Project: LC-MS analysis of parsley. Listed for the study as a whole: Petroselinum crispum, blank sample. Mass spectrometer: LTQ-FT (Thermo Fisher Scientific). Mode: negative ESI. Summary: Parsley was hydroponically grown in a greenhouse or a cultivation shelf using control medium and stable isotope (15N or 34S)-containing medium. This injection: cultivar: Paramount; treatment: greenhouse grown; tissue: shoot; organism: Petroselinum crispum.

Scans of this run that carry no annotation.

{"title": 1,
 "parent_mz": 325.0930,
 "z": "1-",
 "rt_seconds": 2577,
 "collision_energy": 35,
 "ions": [[96.973, 18], [98.996, 23], [101.027, 138], [113.001, 99], [119.013, 625], [129.042, 14], [143.020, 30], [159.008, 75], [161.022, 463], [163.042, 1000]]}

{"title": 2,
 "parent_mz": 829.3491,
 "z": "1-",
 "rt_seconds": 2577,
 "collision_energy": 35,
 "ions": [[283.195, 111], [286.053, 64], [298.234, 233], [299.167, 527], [300.109, 473], [301.142, 91], [313.076, 72], [325.175, 1000], [341.377, 156], [605.378, 83], [649.252, 153], [652.445, 72], [653.351, 205], [667.320, 242], [784.823, 155], [785.446, 73], [810.675, 219], [811.529, 225]]}

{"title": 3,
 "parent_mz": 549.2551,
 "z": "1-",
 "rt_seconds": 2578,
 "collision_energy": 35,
 "ions": [[311.088, 20], [503.214, 1000]]}

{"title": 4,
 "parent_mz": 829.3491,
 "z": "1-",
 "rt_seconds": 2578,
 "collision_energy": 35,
 "ions": [[298.210, 184], [299.074, 185], [300.055, 532], [301.091, 171], [605.345, 190], [645.368, 365], [649.730, 212], [654.529, 303], [668.438, 790], [696.183, 363], [711.147, 432], [744.673, 349], [750.366, 496], [764.360, 270], [770.286, 271], [785.652, 281], [798.846, 653], [812.420, 1000]]}

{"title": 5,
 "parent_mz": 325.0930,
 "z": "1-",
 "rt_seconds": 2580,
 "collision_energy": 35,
 "ions": [[97.084, 12], [99.034, 20], [100.914, 96], [113.043, 81], [118.976, 574], [128.976, 10], [143.002, 36], [158.965, 49], [161.003, 439], [162.981, 1000]]}

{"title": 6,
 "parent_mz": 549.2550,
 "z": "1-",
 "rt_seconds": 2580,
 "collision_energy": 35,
 "ions": [[311.130, 18], [489.352, 14], [503.207, 1000]]}

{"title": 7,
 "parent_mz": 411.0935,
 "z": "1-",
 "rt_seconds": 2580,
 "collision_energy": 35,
 "ions": [[118.917, 29], [170.968, 35], [193.183, 23], [202.794, 34], [265.138, 25], [324.920, 47], [350.794, 115], [367.181, 1000], [382.277, 44]]}

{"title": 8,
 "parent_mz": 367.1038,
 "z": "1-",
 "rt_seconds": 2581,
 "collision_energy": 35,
 "ions": [[116.992, 27], [119.015, 1000], [163.085, 67], [191.107, 94], [202.998, 24], [307.212, 11]]}

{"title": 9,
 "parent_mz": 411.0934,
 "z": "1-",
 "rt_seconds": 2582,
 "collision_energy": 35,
 "ions": [[163.158, 52], [229.101, 110], [241.062, 88], [287.245, 49], [305.326, 42], [339.270, 42], [350.201, 97], [367.285, 1000], [369.224, 42]]}

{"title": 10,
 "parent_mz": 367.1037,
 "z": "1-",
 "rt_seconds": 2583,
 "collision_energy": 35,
 "ions": [[117.034, 26], [119.057, 1000], [162.995, 67], [191.071, 83], [203.037, 24]]}

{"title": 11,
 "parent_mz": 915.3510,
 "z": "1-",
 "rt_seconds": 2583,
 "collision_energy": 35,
 "ions": [[482.408, 22], [531.087, 36], [612.378, 35], [624.008, 27], [642.412, 43], [693.640, 84], [697.336, 69], [721.222, 50], [737.337, 36], [739.379, 1000], [753.107, 30], [794.242, 48], [796.375, 97], [828.311, 278], [853.088, 84], [855.688, 74], [871.346, 79], [897.354, 132]]}

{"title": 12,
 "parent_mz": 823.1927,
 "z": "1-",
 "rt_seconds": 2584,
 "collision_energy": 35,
 "ions": [[367.058, 596], [410.866, 1000], [418.396, 73], [500.248, 105], [609.262, 82], [629.138, 146], [630.419, 222], [645.424, 158], [646.361, 138], [647.225, 104], [661.291, 108], [725.473, 740], [733.182, 140], [778.129, 99], [779.306, 925], [787.647, 65], [791.138, 180], [805.234, 171]]}

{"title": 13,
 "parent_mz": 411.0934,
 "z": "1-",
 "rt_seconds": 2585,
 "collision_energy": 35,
 "ions": [[118.973, 75], [241.189, 79], [249.228, 80], [260.941, 79], [279.129, 134], [302.019, 61], [305.192, 57], [367.160, 1000], [374.233, 91], [380.305, 107], [382.200, 53]]}

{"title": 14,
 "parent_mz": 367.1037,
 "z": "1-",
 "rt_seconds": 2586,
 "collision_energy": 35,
 "ions": [[117.011, 27], [118.963, 1000], [163.002, 66], [191.121, 89], [203.124, 22]]}

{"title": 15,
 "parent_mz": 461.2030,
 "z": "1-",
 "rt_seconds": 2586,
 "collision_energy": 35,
 "ions": [[130.982, 14], [142.984, 20], [148.969, 304], [158.936, 20], [160.991, 149], [191.051, 179], [221.089, 46], [232.999, 267], [235.114, 253], [250.758, 25], [293.036, 770], [299.099, 18], [311.134, 28], [329.200, 785], [367.138, 1000], [415.187, 31], [442.153, 27], [443.317, 54]]}

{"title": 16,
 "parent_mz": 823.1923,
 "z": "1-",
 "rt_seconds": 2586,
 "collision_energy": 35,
 "ions": [[367.177, 508], [410.967, 742], [630.194, 183], [646.355, 79], [647.365, 118], [661.266, 103], [689.435, 55], [715.405, 55], [725.159, 1000], [733.296, 111], [760.955, 92], [763.635, 50], [775.317, 67], [778.519, 98], [779.297, 288], [791.192, 118], [804.619, 135], [805.406, 144]]}

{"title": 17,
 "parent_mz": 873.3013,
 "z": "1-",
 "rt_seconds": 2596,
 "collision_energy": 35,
 "ions": [[547.357, 278], [551.494, 179], [581.582, 184], [649.421, 204], [697.440, 225], [711.315, 516], [729.105, 176], [747.330, 256], [752.540, 234], [783.843, 222], [785.183, 346], [787.419, 373], [812.724, 132], [823.151, 129], [828.642, 593], [829.386, 1000], [854.564, 287], [855.505, 202]]}

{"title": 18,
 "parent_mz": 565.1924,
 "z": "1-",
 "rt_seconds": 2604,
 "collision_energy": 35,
 "ions": [[207.137, 15], [270.224, 14], [309.100, 10], [324.167, 14], [327.150, 593], [339.159, 1000], [355.833, 28], [356.823, 207], [505.133, 60], [517.844, 13], [518.674, 39], [521.262, 11], [546.994, 35]]}

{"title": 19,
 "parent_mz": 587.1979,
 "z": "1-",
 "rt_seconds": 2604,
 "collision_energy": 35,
 "ions": [[173.092, 117], [196.998, 11], [299.168, 16], [305.033, 12], [413.210, 478], [417.131, 12], [431.147, 1000], [449.264, 173], [543.341, 12], [569.234, 16]]}

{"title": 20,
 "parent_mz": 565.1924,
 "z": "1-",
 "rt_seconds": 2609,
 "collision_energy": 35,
 "ions": [[207.130, 14], [324.288, 11], [327.260, 622], [339.168, 1000], [355.948, 36], [356.799, 125], [505.114, 14], [518.254, 15], [518.973, 27]]}

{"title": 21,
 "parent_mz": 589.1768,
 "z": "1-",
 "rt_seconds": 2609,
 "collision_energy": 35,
 "ions": [[173.198, 210], [174.152, 59], [174.926, 47], [413.166, 354], [414.248, 571], [415.260, 360], [431.163, 438], [432.198, 1000], [433.179, 714], [447.125, 60], [449.275, 47], [450.224, 142], [451.183, 131], [543.150, 87], [545.178, 104], [559.148, 46], [570.552, 64], [571.401, 140]]}

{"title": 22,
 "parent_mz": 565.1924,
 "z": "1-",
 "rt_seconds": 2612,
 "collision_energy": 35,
 "ions": [[207.132, 11], [324.186, 13], [327.206, 624], [339.260, 1000], [356.026, 44], [356.795, 176], [505.139, 23], [518.628, 27]]}

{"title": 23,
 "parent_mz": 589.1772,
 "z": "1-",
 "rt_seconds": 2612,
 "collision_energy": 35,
 "ions": [[173.059, 137], [413.220, 189], [414.151, 555], [415.241, 259], [417.204, 144], [431.131, 531], [432.181, 1000], [433.297, 504], [447.279, 103], [449.158, 76], [450.334, 214], [529.245, 55], [543.185, 52], [544.793, 54], [545.400, 92], [559.309, 98], [570.233, 52], [571.238, 169]]}

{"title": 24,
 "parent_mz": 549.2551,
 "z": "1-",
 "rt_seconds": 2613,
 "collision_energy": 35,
 "ions": [[310.956, 29], [489.282, 15], [503.157, 1000], [530.204, 15], [531.220, 17]]}

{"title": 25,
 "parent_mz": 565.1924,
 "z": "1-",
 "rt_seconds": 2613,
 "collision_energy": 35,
 "ions": [[228.062, 96], [269.149, 34], [327.253, 304], [328.231, 468], [339.392, 428], [340.261, 1000], [356.408, 141], [357.129, 77], [357.840, 65], [434.363, 59], [445.515, 40], [505.261, 167], [518.811, 58], [521.495, 39], [530.465, 68], [545.550, 53], [547.318, 286], [548.352, 148]]}

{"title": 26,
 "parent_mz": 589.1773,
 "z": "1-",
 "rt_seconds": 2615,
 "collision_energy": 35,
 "ions": [[173.107, 114], [301.068, 172], [413.257, 232], [414.162, 427], [415.271, 275], [417.154, 335], [427.245, 101], [431.220, 226], [432.221, 1000], [433.239, 595], [447.240, 261], [450.255, 258], [515.181, 113], [529.152, 131], [545.230, 171], [559.419, 231], [570.314, 119], [571.296, 321]]}

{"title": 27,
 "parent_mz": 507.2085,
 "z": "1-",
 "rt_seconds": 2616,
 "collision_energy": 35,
 "ions": [[157.011, 13], [161.119, 12], [174.959, 31], [327.350, 26], [331.226, 73], [345.188, 16], [389.167, 18], [445.230, 11], [447.356, 86], [461.223, 1000], [463.073, 11], [471.240, 12], [489.176, 128]]}

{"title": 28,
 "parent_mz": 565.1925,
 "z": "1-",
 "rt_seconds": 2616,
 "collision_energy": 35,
 "ions": [[207.081, 44], [327.116, 756], [328.162, 272], [339.221, 1000], [340.257, 567], [341.256, 24], [357.678, 74], [389.442, 27], [415.247, 17], [433.362, 26], [505.135, 78], [518.759, 37], [519.915, 23], [521.260, 17], [523.303, 27], [529.092, 17], [547.371, 107], [548.440, 71]]}

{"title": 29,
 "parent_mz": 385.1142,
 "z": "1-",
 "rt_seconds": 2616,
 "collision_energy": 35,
 "ions": [[249.077, 83], [267.020, 1000]]}

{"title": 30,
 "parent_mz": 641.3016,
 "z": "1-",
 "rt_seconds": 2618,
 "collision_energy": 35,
 "ions": [[405.300, 17], [447.353, 42], [465.339, 1000], [579.460, 68], [581.293, 67], [609.099, 16], [623.292, 150]]}

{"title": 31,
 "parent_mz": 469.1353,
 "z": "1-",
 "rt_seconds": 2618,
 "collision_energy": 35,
 "ions": [[161.051, 60], [162.982, 26], [203.044, 11], [305.194, 18], [325.205, 1000], [367.260, 99], [406.970, 22], [425.178, 28]]}

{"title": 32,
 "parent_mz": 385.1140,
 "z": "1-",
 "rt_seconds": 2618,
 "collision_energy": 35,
 "ions": [[179.170, 12], [249.092, 83], [266.999, 1000]]}

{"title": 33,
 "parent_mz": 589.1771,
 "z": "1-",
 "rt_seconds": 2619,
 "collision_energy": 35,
 "ions": [[271.283, 98], [300.265, 77], [302.941, 74], [340.915, 222], [415.247, 556], [417.020, 83], [507.072, 98], [511.336, 246], [530.495, 137], [531.426, 125], [545.207, 97], [547.369, 1000], [548.341, 72], [549.374, 123], [554.889, 199], [571.304, 71], [573.235, 867], [574.485, 65]]}

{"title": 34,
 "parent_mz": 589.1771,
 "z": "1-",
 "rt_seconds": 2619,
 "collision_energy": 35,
 "ions": [[272.197, 203], [301.152, 230], [374.289, 315], [415.678, 300], [417.009, 264], [418.093, 393], [433.478, 196], [434.236, 175], [448.133, 378], [493.998, 288], [514.224, 173], [542.491, 192], [543.489, 341], [544.246, 454], [546.199, 1000], [560.331, 281], [571.167, 571], [572.357, 973]]}

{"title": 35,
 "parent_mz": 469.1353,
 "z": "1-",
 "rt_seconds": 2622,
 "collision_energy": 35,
 "ions": [[161.010, 71], [163.074, 20], [305.193, 30], [325.099, 1000], [367.102, 120], [407.093, 21], [425.178, 15]]}

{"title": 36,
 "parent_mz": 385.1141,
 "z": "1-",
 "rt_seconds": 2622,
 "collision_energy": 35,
 "ions": [[249.093, 85], [267.120, 1000]]}

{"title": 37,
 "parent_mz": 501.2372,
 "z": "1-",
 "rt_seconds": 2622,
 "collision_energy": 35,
 "ions": [[381.263, 22], [467.220, 49], [483.288, 1000], [485.292, 26]]}

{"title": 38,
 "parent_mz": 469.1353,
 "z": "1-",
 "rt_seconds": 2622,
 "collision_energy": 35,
 "ions": [[144.109, 12], [161.012, 105], [162.012, 29], [163.046, 19], [305.172, 42], [306.138, 23], [325.126, 619], [326.121, 1000], [367.190, 55], [368.130, 138], [381.254, 17], [407.237, 10], [408.177, 34], [426.101, 27], [452.183, 33], [453.130, 11]]}

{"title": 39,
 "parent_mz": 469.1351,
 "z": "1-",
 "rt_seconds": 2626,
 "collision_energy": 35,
 "ions": [[161.054, 61], [163.035, 17], [305.185, 18], [325.191, 1000], [367.192, 106], [407.129, 15], [425.122, 20]]}

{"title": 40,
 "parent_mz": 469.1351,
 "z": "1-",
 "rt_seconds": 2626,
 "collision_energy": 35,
 "ions": [[161.044, 73], [162.073, 36], [162.966, 17], [305.024, 21], [306.018, 48], [325.215, 615], [326.119, 1000], [367.133, 56], [368.198, 140], [408.296, 34], [426.176, 25], [452.258, 13]]}

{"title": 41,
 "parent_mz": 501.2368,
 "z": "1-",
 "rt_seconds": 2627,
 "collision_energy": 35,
 "ions": [[381.308, 19], [467.306, 55], [483.228, 1000], [485.211, 28]]}

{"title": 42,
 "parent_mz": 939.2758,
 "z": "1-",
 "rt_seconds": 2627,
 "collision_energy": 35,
 "ions": [[307.091, 321], [500.409, 265], [574.115, 507], [601.038, 528], [605.069, 246], [651.559, 558], [689.139, 395], [695.673, 208], [763.238, 1000], [769.372, 278], [821.712, 154], [837.323, 285], [859.860, 227], [889.265, 227], [895.695, 359], [903.468, 428], [908.732, 170], [921.546, 152]]}

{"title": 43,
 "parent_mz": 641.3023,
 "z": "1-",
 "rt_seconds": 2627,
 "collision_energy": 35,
 "ions": [[301.205, 25], [302.136, 20], [303.209, 16], [405.360, 21], [447.432, 56], [465.302, 1000], [579.338, 62], [581.374, 61], [597.443, 10], [622.627, 13], [623.289, 150]]}

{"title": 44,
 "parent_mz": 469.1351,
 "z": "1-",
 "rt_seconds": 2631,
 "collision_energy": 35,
 "ions": [[158.979, 10], [161.064, 57], [162.025, 28], [163.050, 12], [202.852, 15], [305.162, 15], [306.164, 14], [325.111, 532], [326.148, 1000], [368.265, 120], [408.058, 38], [426.268, 41], [452.314, 30]]}

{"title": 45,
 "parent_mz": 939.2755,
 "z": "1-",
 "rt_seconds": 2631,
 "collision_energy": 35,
 "ions": [[414.943, 266], [605.302, 851], [701.237, 155], [763.428, 502], [777.561, 351], [791.408, 208], [819.174, 734], [840.831, 178], [851.511, 1000], [897.273, 251], [905.260, 222], [921.196, 711]]}

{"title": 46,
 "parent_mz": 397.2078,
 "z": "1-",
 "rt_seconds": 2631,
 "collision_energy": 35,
 "ions": [[190.877, 123], [249.275, 341], [253.038, 172], [273.133, 184], [295.333, 510], [335.107, 306], [351.409, 486], [353.053, 1000], [379.086, 502], [382.235, 270]]}

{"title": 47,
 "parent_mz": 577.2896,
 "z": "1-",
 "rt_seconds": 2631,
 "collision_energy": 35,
 "ions": [[163.048, 67], [373.204, 36], [397.060, 25], [399.059, 56], [413.208, 486], [415.237, 51], [417.337, 27], [431.246, 229], [457.267, 30], [461.190, 122], [489.168, 30], [505.300, 32], [513.303, 1000], [517.425, 30], [529.442, 26], [531.034, 678], [533.358, 61], [559.351, 140]]}

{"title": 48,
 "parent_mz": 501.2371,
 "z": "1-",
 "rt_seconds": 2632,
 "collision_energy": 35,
 "ions": [[381.285, 18], [467.228, 45], [483.381, 1000], [485.288, 22]]}

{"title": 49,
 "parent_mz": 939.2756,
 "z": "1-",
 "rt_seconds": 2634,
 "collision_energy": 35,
 "ions": [[435.258, 73], [477.073, 125], [571.242, 151], [583.385, 150], [605.190, 290], [632.036, 268], [645.567, 112], [689.281, 111], [751.563, 290], [759.414, 125], [763.629, 296], [823.128, 176], [843.323, 67], [877.469, 118], [891.418, 87], [895.349, 1000], [909.695, 217], [921.528, 281]]}

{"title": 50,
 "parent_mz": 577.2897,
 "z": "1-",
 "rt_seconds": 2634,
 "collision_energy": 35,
 "ions": [[163.036, 20], [229.125, 16], [373.335, 28], [395.882, 15], [399.276, 21], [413.226, 129], [429.985, 14], [431.348, 67], [461.267, 73], [489.124, 29], [491.036, 15], [513.346, 1000], [517.128, 19], [531.115, 523], [533.278, 63], [535.251, 14], [547.133, 19], [559.217, 101]]}

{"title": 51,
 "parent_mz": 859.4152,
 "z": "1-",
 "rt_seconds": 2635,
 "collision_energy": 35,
 "ions": [[359.366, 62], [503.447, 36], [519.468, 29], [520.409, 55], [521.354, 212], [665.458, 28], [679.399, 26], [681.375, 64], [682.432, 95], [683.377, 385], [697.481, 31], [779.448, 51], [797.456, 39], [799.398, 42], [823.367, 33], [829.443, 76], [840.504, 448], [841.390, 1000]]}

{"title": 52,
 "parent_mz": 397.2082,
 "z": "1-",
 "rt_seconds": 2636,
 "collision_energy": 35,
 "ions": [[118.981, 665], [160.941, 951], [193.202, 893], [235.280, 367], [249.222, 190], [254.814, 339], [277.183, 537], [291.008, 170], [295.681, 422], [305.375, 304], [310.274, 350], [335.342, 876], [350.142, 337], [353.122, 215], [378.440, 250], [379.210, 1000]]}

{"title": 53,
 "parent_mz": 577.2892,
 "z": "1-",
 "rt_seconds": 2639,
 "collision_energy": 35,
 "ions": [[162.973, 29], [309.254, 28], [397.362, 37], [413.165, 105], [415.305, 40], [431.137, 46], [457.161, 38], [461.387, 79], [489.124, 48], [491.094, 26], [513.400, 1000], [515.263, 30], [517.405, 57], [530.985, 618], [533.221, 37], [535.243, 25], [545.281, 31], [559.255, 172]]}

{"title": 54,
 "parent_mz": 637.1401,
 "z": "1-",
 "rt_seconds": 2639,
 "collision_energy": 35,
 "ions": [[284.021, 435], [299.113, 1000], [337.093, 31], [371.187, 13], [413.260, 11], [461.282, 21], [618.477, 30], [619.303, 48]]}

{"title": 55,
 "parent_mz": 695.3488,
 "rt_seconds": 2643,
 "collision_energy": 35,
 "ions": [[269.029, 1000], [270.065, 16], [311.149, 68], [401.170, 11], [431.229, 50], [443.234, 111], [519.395, 28], [545.255, 124], [563.226, 146], [575.195, 23], [651.384, 32], [677.350, 79]]}

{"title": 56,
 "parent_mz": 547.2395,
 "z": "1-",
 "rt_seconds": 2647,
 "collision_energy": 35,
 "ions": [[175.059, 16], [193.035, 18], [220.930, 17], [235.085, 12], [269.125, 11], [293.048, 29], [311.070, 181], [371.244, 18], [415.344, 16], [475.247, 11], [487.283, 60], [500.798, 35], [503.193, 1000], [505.258, 51], [528.162, 10], [529.252, 45]]}

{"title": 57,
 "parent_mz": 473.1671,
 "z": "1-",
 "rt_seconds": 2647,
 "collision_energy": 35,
 "ions": [[148.998, 39], [164.159, 90], [178.984, 235], [191.134, 99], [233.147, 387], [269.218, 31], [293.103, 1000], [399.183, 96], [415.172, 18], [417.160, 30], [427.255, 35], [437.297, 43], [455.194, 15]]}

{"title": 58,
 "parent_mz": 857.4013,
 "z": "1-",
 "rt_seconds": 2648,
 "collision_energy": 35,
 "ions": [[357.429, 66], [501.361, 50], [507.200, 26], [519.474, 174], [551.252, 67], [579.244, 26], [663.284, 23], [677.367, 26], [681.335, 326], [682.232, 24], [700.367, 39], [701.317, 29], [797.282, 41], [813.282, 18], [821.476, 47], [827.525, 113], [839.428, 1000], [840.442, 21]]}

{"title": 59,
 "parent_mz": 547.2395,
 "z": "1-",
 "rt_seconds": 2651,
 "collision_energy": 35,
 "ions": [[161.065, 23], [191.033, 32], [220.898, 65], [251.017, 36], [293.107, 135], [310.983, 1000], [371.219, 19], [487.243, 19], [499.857, 19], [500.885, 56], [503.194, 646], [505.255, 14], [529.225, 40]]}

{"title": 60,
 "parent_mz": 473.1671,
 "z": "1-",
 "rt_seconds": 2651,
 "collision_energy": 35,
 "ions": [[148.959, 39], [164.118, 84], [179.090, 179], [191.048, 81], [223.150, 16], [233.078, 327], [269.085, 12], [293.158, 1000], [399.219, 81], [417.159, 20]]}

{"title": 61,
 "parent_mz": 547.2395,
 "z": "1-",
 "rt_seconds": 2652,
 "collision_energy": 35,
 "ions": [[174.986, 204], [193.181, 238], [235.126, 166], [311.003, 358], [325.382, 167], [371.045, 674], [386.321, 208], [415.342, 318], [443.381, 163], [487.277, 903], [502.356, 249], [503.233, 353], [504.183, 972], [505.281, 839], [506.263, 230], [518.462, 256], [529.333, 1000], [530.231, 671]]}

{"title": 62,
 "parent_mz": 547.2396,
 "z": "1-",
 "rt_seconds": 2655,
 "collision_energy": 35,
 "ions": [[161.014, 27], [191.099, 41], [209.190, 10], [220.877, 96], [250.963, 23], [275.137, 11], [281.153, 15], [293.129, 142], [310.983, 1000], [371.199, 11], [487.259, 11], [503.106, 202], [529.305, 20]]}

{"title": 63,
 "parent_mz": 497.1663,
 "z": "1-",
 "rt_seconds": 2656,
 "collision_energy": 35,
 "ions": [[151.010, 30], [162.968, 1000], [171.063, 173], [177.015, 83], [189.037, 221], [195.130, 132], [213.069, 39], [219.044, 63], [225.128, 38], [231.095, 45], [237.095, 134], [273.116, 133], [315.209, 73], [325.158, 110], [333.201, 692], [437.262, 26], [453.155, 21], [479.177, 630]]}

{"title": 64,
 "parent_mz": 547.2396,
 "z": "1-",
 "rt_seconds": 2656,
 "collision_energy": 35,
 "ions": [[192.884, 212], [209.154, 160], [310.966, 590], [325.317, 335], [337.190, 243], [370.988, 610], [372.218, 569], [385.057, 185], [416.231, 158], [432.231, 184], [443.357, 251], [470.478, 329], [487.289, 1000], [503.107, 156], [504.337, 488], [505.284, 401], [529.220, 871], [530.302, 854]]}

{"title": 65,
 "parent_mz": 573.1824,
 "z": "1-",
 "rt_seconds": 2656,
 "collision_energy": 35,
 "ions": [[176.021, 14], [191.051, 124], [205.104, 11], [206.115, 31], [217.171, 16], [221.062, 45], [231.953, 11], [235.015, 103], [247.074, 57], [250.072, 43], [265.074, 1000], [409.114, 54], [417.193, 26], [427.157, 31], [485.289, 12], [529.235, 34], [541.131, 26], [555.342, 29]]}

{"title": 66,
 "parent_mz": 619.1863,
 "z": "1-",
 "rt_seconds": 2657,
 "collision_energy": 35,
 "ions": [[193.080, 32], [201.246, 23], [233.176, 22], [263.196, 91], [303.209, 22], [337.159, 43], [425.479, 38], [429.308, 27], [439.439, 23], [443.311, 1000], [469.125, 21], [539.447, 38], [557.428, 57], [559.178, 58], [573.279, 32], [575.501, 38], [583.232, 55], [601.262, 539]]}

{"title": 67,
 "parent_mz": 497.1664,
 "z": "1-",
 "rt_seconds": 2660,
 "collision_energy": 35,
 "ions": [[153.041, 28], [163.102, 1000], [170.984, 136], [177.104, 106], [189.082, 236], [195.079, 138], [213.049, 56], [219.104, 83], [231.063, 62], [237.007, 76], [255.073, 30], [273.134, 175], [315.172, 69], [325.126, 96], [333.145, 718], [437.027, 39], [451.259, 31], [479.307, 684]]}

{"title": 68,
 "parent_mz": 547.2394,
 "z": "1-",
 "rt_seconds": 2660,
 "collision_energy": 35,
 "ions": [[192.931, 73], [311.260, 135], [325.157, 84], [371.187, 240], [372.221, 115], [415.314, 194], [443.347, 77], [487.202, 293], [488.172, 74], [502.169, 92], [503.194, 91], [504.217, 472], [505.316, 285], [506.425, 93], [513.324, 77], [528.697, 86], [529.320, 1000], [530.275, 362]]}

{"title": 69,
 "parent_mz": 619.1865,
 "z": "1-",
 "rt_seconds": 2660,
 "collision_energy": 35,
 "ions": [[193.159, 33], [335.283, 43], [337.108, 110], [399.165, 38], [443.309, 1000], [453.982, 26], [457.408, 53], [499.234, 38], [500.225, 34], [513.252, 30], [539.449, 62], [557.264, 151], [559.183, 89], [571.175, 51], [573.239, 70], [575.366, 68], [589.308, 31], [601.147, 671]]}

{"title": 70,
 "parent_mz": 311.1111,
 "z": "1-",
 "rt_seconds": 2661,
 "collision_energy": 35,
 "ions": [[143.062, 46], [147.070, 766], [148.862, 57], [174.879, 26], [179.073, 28], [190.903, 27], [235.212, 38], [253.248, 27], [255.069, 34], [267.208, 239], [268.129, 174], [269.179, 71], [281.952, 59], [283.199, 1000], [292.333, 43], [293.182, 318], [295.101, 85], [296.267, 254]]}

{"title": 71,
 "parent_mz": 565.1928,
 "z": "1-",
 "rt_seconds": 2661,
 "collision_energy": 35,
 "ions": [[223.181, 29], [269.079, 38], [270.097, 36], [271.082, 30], [327.123, 635], [339.197, 1000], [356.149, 23], [356.777, 231], [389.119, 17], [403.076, 33], [504.004, 21], [505.335, 57], [518.452, 93], [519.393, 18], [520.957, 28], [523.222, 54], [546.389, 23], [547.384, 44]]}

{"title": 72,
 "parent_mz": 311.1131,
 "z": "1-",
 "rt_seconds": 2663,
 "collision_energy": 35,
 "ions": [[103.139, 57], [139.059, 109], [145.079, 60], [147.078, 1000], [191.093, 125], [210.946, 114], [231.198, 90], [239.119, 52], [251.133, 220], [264.865, 95], [267.131, 109], [268.095, 279], [268.962, 137], [281.195, 73], [283.130, 901], [293.157, 146], [295.147, 137], [296.133, 376]]}

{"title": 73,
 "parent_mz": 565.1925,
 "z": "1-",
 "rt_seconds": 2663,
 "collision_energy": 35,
 "ions": [[229.160, 13], [253.122, 13], [269.146, 17], [270.063, 22], [271.138, 27], [327.220, 572], [339.183, 1000], [355.887, 32], [356.906, 220], [403.164, 33], [505.297, 58], [518.539, 76], [519.297, 17], [520.377, 13], [521.346, 16], [529.386, 15], [546.379, 15], [547.358, 32]]}

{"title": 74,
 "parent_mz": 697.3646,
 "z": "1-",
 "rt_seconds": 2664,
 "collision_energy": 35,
 "ions": [[269.152, 44], [270.095, 38], [341.351, 72], [359.346, 197], [503.408, 170], [519.292, 50], [520.255, 44], [521.327, 414], [535.198, 36], [577.487, 38], [617.396, 87], [636.409, 42], [637.517, 116], [653.364, 47], [661.425, 71], [667.437, 82], [678.458, 478], [679.384, 1000]]}
